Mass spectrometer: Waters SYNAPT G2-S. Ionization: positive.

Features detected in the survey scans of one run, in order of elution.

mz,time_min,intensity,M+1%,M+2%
324.2293,0.38,2.8e2,-,-
237.1598,0.44,4.9e2,-,-
665.4181,0.44,4.6e2,-,-
373.0626,0.44,4.4e2,-,-
621.3934,0.44,4.2e2,-,-
541.2637,0.44,3.1e2,-,-
162.0913,0.44,3.1e2,-,-
121.0287,0.44,2.9e2,-,-
829.6637,0.52,6.3e2,-,-
795.7236,0.52,3.2e2,-,-
849.7722,0.52,3.2e2,-,-
308.1808,0.58,7.1e2,-,-
234.1849,0.58,4.0e2,-,-
101.0089,0.58,3.0e2,-,-
782.1486,0.63,9.6e2,-,-
170.1318,0.63,5.6e2,-,-
195.1241,0.63,4.3e2,-,-
135.1185,0.63,3.5e2,-,-
362.3679,0.71,4.7e2,-,-
246.1233,0.71,4.3e2,-,-
122.9798,0.71,3.4e2,-,-
323.1322,0.71,3.2e2,-,-
125.0268,0.71,3.0e2,-,-
184.1805,0.71,2.6e2,-,-
429.0947,0.77,4.8e2,-,-
430.0881,0.77,4.7e2,-,-
246.1268,0.77,4.7e2,-,-
824.7590,0.77,4.6e2,-,-
823.7507,0.77,3.9e2,-,-
838.7742,0.77,3.2e2,-,-
389.1934,0.77,3.1e2,-,-
577.1228,0.77,2.4e2,-,-
119.0879,0.85,4.1e2,-,-
253.1430,0.85,3.7e2,-,-
297.2156,0.85,3.7e2,-,-
175.1326,0.85,3.7e2,-,-
796.7438,0.85,3.4e2,-,-
290.1739,0.85,2.7e2,-,-
461.1907,0.85,2.5e2,-,-
804.2518,0.91,4.4e2,-,-
